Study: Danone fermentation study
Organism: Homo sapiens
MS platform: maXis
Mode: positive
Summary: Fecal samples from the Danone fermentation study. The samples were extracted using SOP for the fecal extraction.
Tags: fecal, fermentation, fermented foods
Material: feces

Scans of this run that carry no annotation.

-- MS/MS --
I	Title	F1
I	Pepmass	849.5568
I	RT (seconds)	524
        mz norm. int.
  815.5641       1000
  816.0668        838
  816.5646        621
  817.0745        299
  226.9517        164
  815.4662        115
  814.5422         85
  817.5629         62
  846.5577         62
  284.8026         59
  142.9422         58
  362.9234         57
  815.0450         57
  835.6219         56
  745.5208         54
  815.2151         54
  815.4135         54
  806.5508         53

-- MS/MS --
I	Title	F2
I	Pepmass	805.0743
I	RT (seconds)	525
        mz norm. int.
  117.0908       1000
  175.1327        967
  244.1637        952
  186.1250        803
  273.1897        800
  233.1775        616
  302.2103        596
  101.0958        568
  226.9538        535
  447.2899        419
  215.1423        381
  621.4243        379
  795.5499        356
  679.4597        348
  737.5032        336
  157.1071        318
  157.1230        313
  331.2298        308

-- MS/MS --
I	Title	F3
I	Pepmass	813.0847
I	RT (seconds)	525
        mz norm. int.
  813.0870       1000
  117.0914        282
  175.1337        232
  737.4973        205
  331.2278        193
  244.1635        178
  679.4514        169
  621.4174        166
  563.3823        153
  505.3215        146
  447.3039        141
  313.1970        128
  389.2570        116
  159.1368        114
  448.2947        114
  447.2620        107
  320.8622        105
  805.5949        105

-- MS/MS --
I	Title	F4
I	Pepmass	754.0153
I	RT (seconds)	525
        mz norm. int.
  754.0120       1000
   87.0452        831
  337.1040        593
  733.9902        593
  733.4883        548
  751.5224        299
  226.9476        234
  734.5046        209
  184.8880        203
  258.1652        192
  145.0847        178
  473.2750        161
  750.5226        161
  750.4666        141
  750.5679        141
  647.4038        138
  752.5057        130
  158.9633        127

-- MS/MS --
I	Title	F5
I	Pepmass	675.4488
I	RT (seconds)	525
        mz norm. int.
  675.4526       1000
  365.1359        317
  337.1066        259
  673.4760        147
  672.9665        108
  200.9553        103
  184.8907         79
  206.1428         64
  573.3586         57
  348.8133         55
  631.4018         53
  157.1214         51
  472.8925         50
  632.4200         49
  450.8006         46
  226.9477         44
  235.1698         44
  551.3810         41

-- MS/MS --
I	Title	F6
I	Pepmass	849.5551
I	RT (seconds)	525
        mz norm. int.
  815.5615       1000
  816.0699        774
  816.5673        408
  817.0708        158
  226.9562        154
  184.8887        129
  815.0589        101
  845.5357         65
  814.5559         63
  817.5609         62
  158.9712         51
  846.0748         40
  806.5668         39
  845.6104         39
  119.0627         38
  592.8470         36
  189.1084         34
  397.0810         34

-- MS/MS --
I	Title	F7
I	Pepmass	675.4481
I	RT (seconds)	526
        mz norm. int.
  675.4494       1000
  365.1336        195
  337.1028        149
  673.4539        106
  672.9691        103
  200.9514         88
  672.5170         67
  640.4207         63
  652.4464         61
  157.1241         51
  631.4016         37
  264.1790         36
  403.8261         33
  366.1432         32
   90.9796         28
  478.0179         27
  671.4968         27
  443.0245         26

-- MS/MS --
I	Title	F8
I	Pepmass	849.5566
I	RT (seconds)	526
        mz norm. int.
  815.5612       1000
  816.0646        754
  816.5590        336
  226.9514        179
  817.0612        152
  814.5722        142
  158.9653         75
  446.7179         63
  847.5322         63
   90.9735         62
  184.8900         60
  817.1215         58
  846.0837         57
  815.9647         56
  845.5414         53
  442.8562         52
  846.5865         49
  362.9247         48

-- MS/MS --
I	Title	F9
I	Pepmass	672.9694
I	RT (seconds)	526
        mz norm. int.
  669.4297       1000
  669.9397        972
  670.4362        526
  670.9598        422
  671.4490        287
  158.9634        243
  672.9636        223
  652.4665        195
  184.8903        191
  653.4478        187
  623.4477        183
  337.1007        179
   99.0821        171
  216.9193        163
  336.9292        159
  652.9493        159
  671.0169        159
  455.9096        155

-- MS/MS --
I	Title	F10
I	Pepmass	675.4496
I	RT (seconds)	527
        mz norm. int.
  675.4520       1000
  365.1355        175
  337.1048        135
  673.4820         96
  672.9679         82
  652.9433         45
  226.9536         42
  338.1064         38
  200.9500         34
  472.8970         33
  177.1197         32
  671.5244         24
  640.4189         24
  469.3111         23
  184.8884         21
  653.4780         21
  673.0869         21
  651.4844         21

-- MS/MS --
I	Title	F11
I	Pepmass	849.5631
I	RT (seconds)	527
        mz norm. int.
  815.5574       1000
  816.0616        809
  816.5703        417
  226.9496        163
  814.5776        136
  826.5511        121
  817.0702        109
  216.9255        101
  846.0674        100
  815.0560         91
  847.6257         82
  846.5704         78
  184.8840         77
  594.1709         59
  337.0982         58
  252.8780         55
  845.5358         54
  806.5605         52

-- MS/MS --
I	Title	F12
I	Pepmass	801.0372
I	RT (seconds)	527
        mz norm. int.
  801.0427       1000
  175.1307        418
  226.9526        409
  233.1775        401
  215.1448        398
  157.1220        346
  505.3415        323
  389.2482        277
  360.2466        268
  679.4614        257
  117.0883        254
  184.8904        236
  498.9038        225
  273.1917        222
   99.0795        219
  115.0731        196
  186.1234        187
  331.2201        182

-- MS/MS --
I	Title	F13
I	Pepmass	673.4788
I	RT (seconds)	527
        mz norm. int.
  670.4457       1000
  669.9426        790
  673.4733        729
  671.4831        453
  670.9240        265
  200.9520        254
  365.1392        249
  647.4281        243
  671.5399        221
  651.3989        210
   99.0799        204
  579.8803        204
  529.4259        199
  669.8959        193
  399.2774        188
  670.3329        188
  157.1203        182
  261.1776        182

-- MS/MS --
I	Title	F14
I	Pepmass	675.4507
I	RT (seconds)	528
        mz norm. int.
  675.4491       1000
  365.1352        244
  337.1017        194
  672.9741        167
  673.4696         74
  672.5125         43
  158.9612         37
  226.9558         34
  366.1467         34
  404.9161         31
  157.1214         29
  632.3896         28
  652.4380         28
  653.4539         28
  472.9157         26
  673.7730         26
  320.8547         25
  573.3547         25

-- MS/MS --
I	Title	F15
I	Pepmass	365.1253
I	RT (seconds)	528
        mz norm. int.
  226.9519       1000
  158.9621        663
   90.9753        434
  363.2394        313
  184.8890        205
  362.2626        193
  252.8757        169
  167.0630        141
  318.9319        125
  159.9709        108
  219.0872        108
  227.9531         96
  363.1736         96
  163.0721         92
  243.0983         92
  227.1876         76
  229.0127         76
  263.1687         76

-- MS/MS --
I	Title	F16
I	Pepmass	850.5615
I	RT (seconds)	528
        mz norm. int.
  815.5624       1000
  816.0604        730
  817.0656        196
  816.5729        157
  850.5651        120
  814.5597        112
  226.9502        107
  805.5085         74
  806.5368         69
  815.0529         68
  184.8915         64
  817.0185         59
   90.9781         57
  362.9283         55
  158.9645         46
  252.8705         45
  848.8402         45
  841.1838         44

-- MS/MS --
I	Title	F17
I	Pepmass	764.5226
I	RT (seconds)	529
        mz norm. int.
  764.5278       1000
  745.1841        584
  745.5247        482
  744.8452        428
  762.5190        245
  158.9632        153
  746.2012        143
  226.9504        137
  762.8710        125
  101.0701        113
  728.4907        111
  745.2461        111
  216.9213        106
  762.2186        104
  727.9851         95
  745.8562         81
  200.9489         70
  745.4549         70

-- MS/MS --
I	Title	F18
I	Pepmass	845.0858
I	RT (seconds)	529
        mz norm. int.
  845.0867       1000
  815.5572        903
  816.0611        642
  226.9501        500
  841.2291        263
  365.1391        261
  843.5566        259
  841.9193        237
  841.5653        220
  816.6025        151
  842.6003        136
  200.9507        129
  814.3188        110
  840.8763        110
  841.6425        103
   90.9768         99
  447.8170         99
  770.8800         93

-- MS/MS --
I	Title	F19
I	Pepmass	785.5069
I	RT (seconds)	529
        mz norm. int.
  785.5167       1000
  783.5864        183
  226.9551        178
  781.5339        171
  763.0110        162
  782.4653        155
  745.1907        151
  763.5156        144
  764.8658        144
  473.2649        130
  763.8355        116
  216.9198        111
  756.5054        109
  744.8214        104
  733.5090        100
  379.9095         95
  756.9870         93
  762.5068         88

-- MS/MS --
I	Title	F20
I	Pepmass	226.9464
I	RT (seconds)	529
        mz norm. int.
   90.9762       1000
  158.9662        219
  161.9652         69
   97.0994         63
  184.0204         43
  159.9661         34

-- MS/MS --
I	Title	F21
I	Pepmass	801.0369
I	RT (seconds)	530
        mz norm. int.
  801.0382       1000
  799.5366        580
  226.9526        329
  244.1711        216
  117.0880        207
  273.1871        195
  158.9634        193
   99.0808        184
  365.1374        147
  252.8698        138
  778.0576        130
  778.5535        130
  215.1426        125
  797.5900        123
  744.8648        121
  745.1710        121
  777.5296        113
  430.9113        109

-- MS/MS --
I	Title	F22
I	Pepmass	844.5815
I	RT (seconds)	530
        mz norm. int.
  844.5817       1000
  816.0611        247
  365.1329        220
  841.5719        183
  815.5668        166
  842.1045        115
  842.2429        110
  841.2374         90
  841.5181         72
  842.6037         70
  842.9170         69
  815.0569         62
  200.9515         60
  337.1018         55
  822.5612         55
  342.7684         53
  175.0866         48
  346.7851         48

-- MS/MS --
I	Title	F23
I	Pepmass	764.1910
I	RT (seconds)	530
        mz norm. int.
  764.1873       1000
  744.8500        652
  226.9534        360
  745.1821        335
  745.5251        217
  762.5406        174
  761.5076        164
  556.7656        159
  337.1036        129
  745.8553        129
  101.0680        102
  362.9300        102
  727.9709        102
  744.1542        102
  158.9637        100
  352.9016         92
  430.9227         84
  119.1102         82

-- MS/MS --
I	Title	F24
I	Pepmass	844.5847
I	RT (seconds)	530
        mz norm. int.
  844.5810       1000
  365.1364        120
  842.6053         86
  841.2289         86
  841.5971         73
  815.5640         64
  842.1103         58
  840.8777         52
  366.1383         50
  841.9075         43
  200.9594         36
  447.2916         34
  822.8935         32
  842.9147         32
  226.9562         32
  816.0438         32
  841.3325         31
  369.7986         31

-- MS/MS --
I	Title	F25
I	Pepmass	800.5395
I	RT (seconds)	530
        mz norm. int.
  800.5313       1000
  226.9517        333
  745.5193        176
  798.5554        162
  158.9641        155
  744.8567        148
  798.0615        148
  252.8797        134
  498.9058        118
  797.5487        108
  778.3813        106
  719.4940        104
  365.1367        102
  745.1793         99
  320.8747         97
  244.1642         93
  797.0553         90
  159.1208         76

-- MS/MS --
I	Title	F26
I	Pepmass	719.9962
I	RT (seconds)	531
        mz norm. int.
  719.9950       1000
  226.9503        124
  284.8169         76
  524.8202         71
  158.9627         66
  621.4544         66
  233.1675         63
  420.7935         63
  352.7980         61
  336.9332         60
  184.8879         58
  482.9030         56
  229.1482         55
  184.1059         53
  215.1416         53
  337.1031         53
   81.0306         52
  157.1241         48

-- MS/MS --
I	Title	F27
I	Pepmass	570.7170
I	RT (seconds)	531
        mz norm. int.
  570.7192       1000
  365.1327        135
  226.9596        129
  568.8737        124
  228.8294        116
  551.3964        105
  184.8878         94
  186.9123         94
  500.3680         94
  481.5229         92
  364.9281         86
  430.2599         86
  150.1057         84
  352.2810         84
  183.2140         81
  216.9219         81
  363.9319         81
  567.8770         81

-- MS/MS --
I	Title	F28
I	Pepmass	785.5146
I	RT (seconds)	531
        mz norm. int.
  785.5159       1000
  783.5401        112
  783.0387         89
  762.5051         42
  763.5130         41
   87.0428         37
  763.0154         28
  764.1888         23
  184.8870         19
  226.9460         19
  200.1199         17
  765.1861         15
  756.4935         15
  341.1934         13
  258.1612         13
  764.5255         12
  765.5030         12
  783.8568         11

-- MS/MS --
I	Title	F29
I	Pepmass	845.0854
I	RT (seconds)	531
        mz norm. int.
  845.0849       1000
  843.5635        119
  226.9491         88
  842.6047         78
  841.5742         73
  841.2269         63
  815.5620         49
  842.1030         44
  816.5663         39
  840.8991         35
  842.2416         35
   90.9761         29
  365.1311         26
  841.9014         26
  843.1077         24
  158.9667         22
  233.1720         21
  184.8906         20

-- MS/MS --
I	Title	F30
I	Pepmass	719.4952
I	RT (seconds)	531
        mz norm. int.
  719.4937       1000
  717.0247        112
  184.8895        100
  717.5284         88
  226.9535         78
  157.1248         70
  158.9644         59
  216.9152         58
  338.1040         54
  716.0381         47
  215.1543         41
  242.8500         41
  446.8854         41
  717.4572         40
  252.8732         39
  488.7872         39
  505.3026         39
  694.9755         37

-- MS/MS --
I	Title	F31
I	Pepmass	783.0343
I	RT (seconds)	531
        mz norm. int.
  783.0409       1000
   87.0442        978
  762.5135        883
  763.0222        622
  226.9498        522
  763.5061        408
  764.1921        247
  184.8885        228
  733.4886        203
  781.2012        197
  780.5079        189
  779.5089        181
  740.0197        175
  764.0066        175
  764.1545        153
  780.5593        147
  158.9638        128
  354.2305        125

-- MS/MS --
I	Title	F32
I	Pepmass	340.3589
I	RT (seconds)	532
        mz norm. int.
  340.3564       1000
  338.1045        361
  121.1003         69
  338.3328         69
   80.9525         57
   88.0680         42
  182.0476         40
  337.1272         40
  292.1743         39
  163.0781         36
  291.1136         36
  107.9669         34
  321.3205         34
  337.2436         31
  265.1679         30
  270.2806         30
  321.2487         30
  135.0066         28

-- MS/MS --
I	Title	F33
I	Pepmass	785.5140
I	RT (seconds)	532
        mz norm. int.
  785.5154       1000
  783.0373        105
  783.5430         93
   87.0441         31
  763.5147         27
  226.9520         25
  763.0228         24
  762.5088         21
  733.9883         20
  733.4876         13
  764.5116         12
  764.1973         12
  145.0880         11
  229.1386         11
  255.1604         10
  200.1243         10
  650.7616          8
  764.8788          8

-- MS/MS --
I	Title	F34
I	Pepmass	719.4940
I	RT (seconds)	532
        mz norm. int.
  719.4945       1000
  717.5200         92
  226.9563         43
  493.4117         32
  334.8854         31
   99.0822         30
   90.9765         30
  157.1232         29
  252.8701         29
  206.1354         28
  279.1617         27
  531.8435         26
  337.1000         24
  342.8532         24
  651.5874         23
  698.9969         23
  233.1726         22
  267.9201         21

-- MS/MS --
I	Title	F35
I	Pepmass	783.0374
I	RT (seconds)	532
        mz norm. int.
  783.0375       1000
  762.5178        477
   87.0435        444
  763.0123        410
  779.5329        280
  763.5136        264
  779.4987        219
  226.9497        211
  764.8627        176
  764.5303        156
  780.5532        144
  764.1779        140
  117.0889        134
  781.0535        122
  781.5045        120
  378.9276        108
  261.1691        105
  740.0092        105

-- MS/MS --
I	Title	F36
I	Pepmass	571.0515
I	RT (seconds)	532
        mz norm. int.
  571.0518       1000
  226.9541         94
   90.9786         67
  409.7744         64
  298.9763         59
  184.8991         58
  285.8213         48
  313.3156         48
  551.7841         48
  337.1046         46
  527.3619         46
  569.4178         45
  248.1609         43
  483.9377         40
  319.1354         39
  506.3557         39
  436.2850         37
  496.6508         37

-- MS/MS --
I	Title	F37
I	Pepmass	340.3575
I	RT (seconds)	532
        mz norm. int.
  340.3560       1000
  338.1052        525
  338.3437        185
  301.8570        110
  240.2396        105
  140.9462         80
  338.0716         77
  100.1222         75
  190.9045         75
  132.9878         72
  186.1859         72
  113.1079         69
  212.2001         64
  279.1220         61
  102.0882         58
  151.1469         58
  272.0051         58
  334.9752         58

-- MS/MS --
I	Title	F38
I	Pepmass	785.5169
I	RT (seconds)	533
        mz norm. int.
  785.5178       1000
  783.5414        121
  783.0408        100
  762.5189         47
   87.0447         31
  763.5174         20
  763.0145         20
  764.5204         15
  765.5377         15
  258.1670         15
  229.1414         14
  764.1957         14
  733.4821         13
  226.9532         12
  203.1291         10
  200.1247          9
  764.8696          9
  734.4977          9

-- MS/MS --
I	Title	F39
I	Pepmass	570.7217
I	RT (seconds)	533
        mz norm. int.
  570.7206       1000
  184.8882         38
  568.8764         37
  175.1384         32
  226.9468         27
  389.2540         27
  107.9681         26
  158.9661         26
  528.9365         26
  567.7601         25
  362.9243         24
  568.3941         24
  247.8282         24
  273.1648         22
  128.9559         20
  215.1405         20
  380.2446         20
  569.0720         19

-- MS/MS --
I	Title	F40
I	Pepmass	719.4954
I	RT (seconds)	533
        mz norm. int.
  719.4965       1000
  717.5131         76
  717.0118         51
  157.1202         48
  158.9658         40
   99.0811         36
  698.4672         23
  184.8899         22
  226.9481         21
  320.8631         21
  515.7725         21
   81.0301         20
  274.1404         19
  448.9040         19
  716.5645         19
  362.9288         19
  352.2528         18
  716.6566         18

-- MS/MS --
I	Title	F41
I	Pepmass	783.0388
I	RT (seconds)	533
        mz norm. int.
  783.0405       1000
  762.5057        638
  763.0262        407
   87.0437        387
  763.5209        292
  203.1324        227
  764.5185        193
  780.5611        193
  763.8581        154
  733.9915        151
  779.5339        141
  780.4505        141
  764.1824        139
  473.2828        134
  226.9499        132
  780.9970        132
  200.1222        123
  740.0046        115

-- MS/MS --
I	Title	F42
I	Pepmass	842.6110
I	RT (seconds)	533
        mz norm. int.
  842.6157       1000
  226.9515        676
  822.9152        271
  621.4227        258
  101.0973        248
  563.3810        248
  389.2511        242
  505.3391        238
  430.9117        212
  117.0912        209
  158.9658        206
  795.5408        206
  566.8926        186
  362.9314        183
  336.9223        173
  840.8440        170
  833.5892        167
  186.1223        163

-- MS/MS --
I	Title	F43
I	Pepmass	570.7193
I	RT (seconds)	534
        mz norm. int.
  570.7196       1000
  226.9499         31
  336.9271         23
   81.0309         22
  186.1234         20
  568.3721         19
  233.1687         17
  117.0912         15
  337.1136         14
  568.7213         13
  284.2935         13
  273.6959         13
  303.2059         12
  538.3113         12
  200.9556         12
  321.1944         12
  546.1131         11

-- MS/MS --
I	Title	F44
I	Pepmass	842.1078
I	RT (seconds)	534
        mz norm. int.
  842.1046       1000
  226.9517        590
  117.0910        323
  737.5089        288
  175.1318        231
  563.3602        197
  566.8853        192
  840.5931        175
  233.1761        162
  621.4067        158
  389.2508        150
  505.3277        147
  593.1499        147
  390.2489        145
  331.2169        141
  362.9265        137
  756.4761        124
  418.7910        115

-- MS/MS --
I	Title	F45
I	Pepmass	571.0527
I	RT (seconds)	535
        mz norm. int.
  571.0540       1000
   81.0314         28
  117.0914         17
  565.4479         14
  568.3752         14
  244.1750         13
  215.1381         12
  404.9163         11
  447.2993         10
  569.5276         10
  466.3090          9
  387.2296          9
  186.1314          8
  505.3356          8
  561.2706          8
  132.9893          8
  228.9572          8
  321.6969          8

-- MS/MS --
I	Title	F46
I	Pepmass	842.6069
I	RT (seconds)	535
        mz norm. int.
  842.6021       1000
  226.9515        576
  621.4163        267
  563.3787        227
  244.1678        184
  840.8953        184
  506.3402        153
  841.1031        148
  839.5579        141
   81.0309        135
  273.1833        135
  371.2419        135
  778.5555        134
  839.9121        123
  834.0952        119
  117.0922        116
  737.5079        116
  833.5851        112

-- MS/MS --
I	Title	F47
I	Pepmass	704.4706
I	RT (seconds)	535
        mz norm. int.
  704.4682       1000
  226.9510        196
  430.9158        177
  365.1336        130
  681.9712        100
  158.9651         81
  702.5096         59
  498.8918         52
  701.4670         50
  362.9241         49
  252.8764         45
  184.8923         44
  294.9331         44
  346.7853         44
  371.2416         44
  701.9852         44
  702.5519         44
  670.4418         41

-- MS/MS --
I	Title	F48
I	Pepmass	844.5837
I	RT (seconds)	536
        mz norm. int.
  844.5845       1000
  842.6046         57
  842.1049         47
  841.5731         11
  840.9034         11
  117.0903          9
  841.1127          9
  841.2411          9
  175.1312          8
  621.4206          7
  679.4651          7
  244.1630          6
  563.3735          6
  841.9152          6
  447.2895          6
  157.1019          5
  273.1905          5

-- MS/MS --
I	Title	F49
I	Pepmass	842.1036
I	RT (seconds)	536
        mz norm. int.
  842.1066       1000
  226.9494        208
  447.2966        203
  621.4185        183
  679.4772        180
  117.0916        173
  389.2481        152
  302.2036        147
  737.4976        146
  563.3700        126
  561.3394        122
   81.0332        120
  445.2778        117
  505.3256        113
  244.1662        111
  429.2743        111
  101.0948        110
  255.1499        107

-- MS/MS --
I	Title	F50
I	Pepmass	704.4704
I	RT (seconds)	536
        mz norm. int.
  704.4750       1000
  226.9533        196
  702.4969        155
  430.9180        144
   90.9776         67
  498.9052         65
  158.9639         61
  681.9721         59
  701.9901         56
  365.1391         52
  157.1224         41
  352.8044         41
  445.2838         41
  701.5001         41
  681.4738         36
  184.8906         35
  117.0871         34
  264.1911         34

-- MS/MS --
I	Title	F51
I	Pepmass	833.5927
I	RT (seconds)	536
        mz norm. int.
  226.9533       1000
  830.0676        806
  117.0909        795
  244.1667        643
  830.5699        611
  505.3394        587
  273.1889        552
  447.2909        549
  175.1332        521
  679.4674        521
  302.2082        507
  115.0760        462
  215.1517        431
  158.9649        413
  621.4167        406
  389.2558        403
  829.5636        368
  233.1755        351

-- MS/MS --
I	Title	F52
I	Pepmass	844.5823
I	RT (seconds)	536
        mz norm. int.
  844.5834       1000
  842.6064         48
  842.1061         45
  101.0972          8
  841.5639          8
  447.2976          8
   87.0436          7
  389.2507          7
  841.9157          6
  226.9495          6
  841.0880          6
  563.3833          5

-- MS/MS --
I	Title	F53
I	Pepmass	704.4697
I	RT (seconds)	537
        mz norm. int.
  704.4702       1000
  702.4968        114
  226.9484        102
  430.9156         85
  158.9665         63
   90.9768         48
  365.1372         43
  681.4753         41
  362.9289         34
  681.9742         31
  701.4553         29
  200.9576         27
  226.9187         21
  701.9373         21
  371.2385         21
  702.0019         20
  498.8972         20
  273.2040         19

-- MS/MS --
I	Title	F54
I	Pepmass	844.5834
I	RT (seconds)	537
        mz norm. int.
  844.5844       1000
  842.6052         46
  842.1049         32
  841.5800         11
  737.5030          8
  447.2886          8
  505.3342          8
  841.0941          7
  840.9000          7
  841.9145          6
  841.2350          6
  621.4284          6
  389.2534          5
  795.5385          5
  175.1306          5

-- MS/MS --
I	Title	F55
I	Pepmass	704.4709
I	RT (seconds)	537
        mz norm. int.
  704.4673       1000
  226.9512        151
  702.5023        114
  701.9939        107
  158.9661         84
  681.9695         61
  365.1304         56
  701.4858         45
  430.9193         41
   99.0802         35
   90.9758         34
  252.8766         33
  681.4644         33
  140.0843         27
  427.4598         27
  556.8486         27
  652.4546         26
  362.9344         24

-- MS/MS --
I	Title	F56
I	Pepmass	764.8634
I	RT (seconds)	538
        mz norm. int.
  764.8631       1000
  762.5316        186
  226.9515        172
  745.1762        155
  762.8812        123
  158.9628         98
  763.2213         91
  438.7993         73
  284.8129         67
  362.9221         67
  447.2945         65
  761.8632         64
  738.5034         61
  679.4542         60
  762.1892         60
  763.1342         60
  175.1345         49
  525.8777         47

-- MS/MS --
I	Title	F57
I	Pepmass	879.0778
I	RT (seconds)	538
        mz norm. int.
  844.5839       1000
  845.0851        770
  845.5853        504
  846.0865        163
  844.0828        104
  226.9539         81
  846.5995         67
  844.4918         64
  807.0452         48
  843.5584         48
  587.5507         41
  184.8871         35
  284.8135         33
  836.0801         33
  844.6605         33
  216.9228         31
  835.5643         30
  354.1435         28

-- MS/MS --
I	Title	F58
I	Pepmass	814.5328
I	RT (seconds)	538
        mz norm. int.
  814.5337       1000
  226.9495        159
  812.5612        149
  812.0604        109
  763.5012         79
  791.5397         67
  785.5220         48
  365.1359         45
  792.0355         44
  284.8102         39
  678.5909         37
  730.0065         34
  320.8716         33
  355.2439         33
  158.9659         33
  226.9201         31
  135.1020         30
  247.1754         30

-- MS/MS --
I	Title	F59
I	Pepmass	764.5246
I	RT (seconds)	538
        mz norm. int.
  764.5288       1000
  226.9510         94
  745.5226         68
  762.5159         64
  762.5497         53
  744.8618         52
  158.9571         50
  438.2873         40
  306.2096         39
  389.2491         33
  331.2241         32
  760.8377         32
  117.0900         30
  762.8867         28
  235.1663         27
  350.2337         27
  389.2998         26
  445.2805         25

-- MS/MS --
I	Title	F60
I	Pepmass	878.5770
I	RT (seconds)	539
        mz norm. int.
  844.5835       1000
  845.0801        899
  845.5848        593
  846.0932        197
  843.5646        101
  875.6177         97
  874.6228         75
  226.9554         69
  814.5241         56
  874.5721         55
  874.1118         53
  875.0900         51
  795.0463         50
  844.0676         49
  829.5659         46
  441.8984         43
  498.8979         42
  845.3432         42
